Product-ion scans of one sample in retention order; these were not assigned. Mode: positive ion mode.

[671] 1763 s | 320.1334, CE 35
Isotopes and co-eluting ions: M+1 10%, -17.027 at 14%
90.0652=23.7
92.0815=22.6
134.0006=23.2
154.0593=25.9
162.1032=32.8
212.7533=23.8
217.1441=20.9
223.8769=27.1
223.9020=27.6
260.0948=21.1
261.0196=100.0
279.0725=27.0
309.8705=21.7
309.8944=26.8

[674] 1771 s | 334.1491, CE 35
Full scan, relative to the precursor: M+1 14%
107.9870=61.3
109.0425=74.0
127.8636=74.5
140.0430=83.1
197.1438=95.1
221.9711=89.6
221.9904=70.8
228.1197=96.4
279.0430=73.1
311.9179=68.4
312.0240=100.0

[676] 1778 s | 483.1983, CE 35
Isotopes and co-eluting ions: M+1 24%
127.9576=5.3
167.0834=100.0
334.8441=9.1
336.6642=4.6
355.7705=4.8
381.0261=12.3
395.0953=4.2
409.2511=12.2
414.2990=5.1
441.9915=14.8

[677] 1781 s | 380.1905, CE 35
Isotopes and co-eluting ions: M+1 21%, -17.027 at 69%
90.1178=50.6
90.1236=52.1
95.0019=100.0
99.9736=45.2
146.0375=59.9
147.0976=59.5
147.1038=49.2
147.1239=55.2
182.2271=63.9
203.1546=68.6
299.7992=47.6
365.6758=76.5
376.7505=65.8
376.7995=62.1

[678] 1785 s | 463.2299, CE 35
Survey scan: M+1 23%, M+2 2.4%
167.0835=100.0
168.0867=5.1
297.1547=94.0
409.2528=5.3
442.0019=6.2

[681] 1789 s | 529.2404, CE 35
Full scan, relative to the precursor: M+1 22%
156.1019=9.8
156.1160=16.7
167.0833=100.0
197.9373=9.2
197.9592=9.6
198.0760=9.7
201.1123=61.9
224.1875=10.3
334.8510=22.6
338.6602=10.5
363.1659=27.1
370.4335=19.4
442.0041=33.5
522.8661=12.6

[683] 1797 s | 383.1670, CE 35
111.1190=6.2
182.0831=5.7
185.1895=5.7
190.8002=5.8
220.9512=5.2
220.9985=9.0
221.1151=100.0
232.1452=8.1
242.8759=4.9
242.8965=4.4
295.2948=5.8
305.8884=4.6
321.8331=4.6
373.2445=4.7

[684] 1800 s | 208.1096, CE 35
67.9824=16.1
95.0222=14.0
98.9449=15.5
116.0679=13.6
118.9864=15.4
128.0739=20.2
163.1118=77.0
164.1152=100.0
164.1218=14.7
165.9169=16.4
182.1556=15.1
189.1277=44.0
190.1310=81.0
195.0800=15.4

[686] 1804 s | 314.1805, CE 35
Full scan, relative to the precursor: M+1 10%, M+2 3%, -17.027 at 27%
86.9857=11.0
102.8936=13.1
132.1726=16.0
171.2002=18.3
183.0490=17.1
183.0795=41.3
183.0916=12.2
184.0817=100.0
193.2121=12.5

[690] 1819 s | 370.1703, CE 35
96.9201=50.0
143.9995=93.2
144.1509=44.1
144.1577=41.2
167.1077=41.4
186.8679=72.9
234.2943=52.4
242.8427=100.0
242.8696=42.8
285.8625=51.7
325.3094=43.0
338.0378=44.3

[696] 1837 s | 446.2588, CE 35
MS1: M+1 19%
239.1488=100.0

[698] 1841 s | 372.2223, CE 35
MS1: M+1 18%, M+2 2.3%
165.1122=100.0

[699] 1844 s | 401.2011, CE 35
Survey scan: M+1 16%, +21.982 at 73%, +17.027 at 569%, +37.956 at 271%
105.9276=29.4
109.1338=33.3
138.1331=33.7
160.9041=28.3
181.0714=27.1
181.0944=24.7
221.1311=24.5
231.1484=60.5
234.7767=37.8
239.1495=100.0
239.2271=28.5
239.2877=30.4
344.3193=28.8
381.0393=61.7

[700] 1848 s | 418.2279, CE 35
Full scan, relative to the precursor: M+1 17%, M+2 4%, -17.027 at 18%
118.1543=17.0
186.2117=14.2
187.1253=14.2
187.1865=10.1
214.9578=10.4
239.1490=100.0
240.1527=84.1
251.1107=9.8
261.2068=12.5
334.8602=28.5
381.0449=27.0
409.2278=10.1
409.2740=18.1
409.3492=14.7

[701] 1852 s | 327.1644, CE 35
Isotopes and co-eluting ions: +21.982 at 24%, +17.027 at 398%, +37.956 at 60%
85.0731=14.5
85.0805=11.6
111.1395=12.3
177.0895=11.5
177.1118=29.1
201.0048=15.0
215.0252=34.5
240.2890=12.6
251.0002=100.0
270.1518=65.2
276.2516=17.6
283.1311=10.6
295.0982=33.2
309.1131=30.1

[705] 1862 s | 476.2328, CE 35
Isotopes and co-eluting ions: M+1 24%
165.1122=100.0
189.9471=5.0
203.1586=6.6
236.2496=4.9
274.0941=7.9
274.1898=6.9
288.1243=5.6
288.8963=5.9
315.7345=14.0
325.2422=4.9
327.1652=96.0
398.6565=6.8
418.7570=5.1
442.0269=13.1

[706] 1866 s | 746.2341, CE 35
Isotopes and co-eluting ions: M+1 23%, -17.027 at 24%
261.0605=100.0
284.8996=11.7
392.8503=9.0
400.3667=10.5
417.6855=11.5
424.2982=8.5
442.0297=24.2
473.3222=10.1
485.2126=14.3
526.1981=16.5
564.1295=10.9
614.2053=7.6
690.7833=8.2
735.9456=8.3

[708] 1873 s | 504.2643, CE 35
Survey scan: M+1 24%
175.0890=22.6
198.9003=24.9
220.2304=29.2
381.0335=68.7
409.2573=100.0
441.9963=91.4
465.2130=25.3
465.2625=24.1
465.3458=25.8
465.4840=27.3
488.8582=24.7
502.2661=70.8

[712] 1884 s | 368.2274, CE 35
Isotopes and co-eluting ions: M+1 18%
195.9956=43.6
199.9348=38.6
201.9100=62.2
228.7429=34.9
334.8550=100.0
346.2014=44.7
348.0042=74.0

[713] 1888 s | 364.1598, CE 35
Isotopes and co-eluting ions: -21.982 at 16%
119.0404=58.2
132.9582=39.8
154.9697=52.5
208.9076=65.5
212.8236=68.4
222.1045=61.1
222.1168=42.6
259.7764=52.9
283.3286=45.7
283.3474=39.6
334.8457=100.0

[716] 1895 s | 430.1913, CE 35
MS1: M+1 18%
303.0713=5.0
321.0819=79.7
339.0925=100.0

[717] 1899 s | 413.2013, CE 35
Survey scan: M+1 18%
106.0184=45.0
121.9880=32.4
155.9336=37.1
179.9544=34.5
179.9684=28.8
191.2165=30.5
215.9982=28.1
222.7760=28.9
226.2395=46.9
229.9912=36.8
276.2198=32.3
348.1360=85.1
381.0434=100.0
409.2686=68.1

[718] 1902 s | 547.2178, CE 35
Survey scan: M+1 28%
239.1494=4.3
385.1663=100.0

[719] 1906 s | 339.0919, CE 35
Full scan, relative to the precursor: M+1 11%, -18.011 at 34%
80.9076=9.4
111.0189=8.9
128.0068=9.6
149.0013=9.9
196.1498=10.3
202.1731=9.0
206.9691=9.6
232.2635=10.6
275.1309=8.9
280.9295=10.5
304.1967=9.0
319.9363=9.2
320.1108=100.0
321.1106=20.3

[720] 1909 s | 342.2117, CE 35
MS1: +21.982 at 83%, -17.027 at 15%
108.9907=10.7
130.0584=7.9
132.8497=8.0
135.1017=100.0
156.1056=8.7
156.1102=9.5
207.8764=12.0
226.9908=16.9
266.7279=12.1
268.0850=10.7
268.1222=7.6
314.3427=27.9
334.8434=21.1
337.1636=9.7

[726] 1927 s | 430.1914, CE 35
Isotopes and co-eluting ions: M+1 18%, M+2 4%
124.1432=45.5
134.1246=37.6
215.0071=56.8
301.7667=50.4
322.0880=66.5
335.1848=39.5
339.0922=79.3
384.6668=51.4
393.8013=41.7
407.2511=46.5
407.3078=67.2
407.3544=39.1
409.2503=100.0
417.0373=43.0

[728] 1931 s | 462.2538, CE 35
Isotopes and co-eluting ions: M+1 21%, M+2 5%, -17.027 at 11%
283.1746=100.0

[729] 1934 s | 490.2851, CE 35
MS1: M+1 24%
283.1753=100.0
284.1785=11.4

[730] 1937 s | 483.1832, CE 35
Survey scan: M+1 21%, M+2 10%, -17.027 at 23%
126.9613=3.5
129.1723=3.4
135.0432=4.4
157.1277=4.6
229.1617=3.4
321.0283=4.2
321.1302=59.9
351.8780=7.4
459.3854=3.7
469.0240=4.2
470.3123=8.3
479.6600=4.0
480.4240=10.2
483.1820=100.0

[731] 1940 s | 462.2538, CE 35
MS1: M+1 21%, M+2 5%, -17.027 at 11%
283.1750=78.8
284.1783=100.0
329.1620=8.1

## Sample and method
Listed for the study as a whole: Petroselinum crispum, blank sample
Instrument: LTQ-FT (Thermo Fisher Scientific)
Sample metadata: treatment: greenhouse grown, 15N labeled; cultivar: Paramount; organism: Petroselinum crispum
Title: LC-MS analysis of parsley
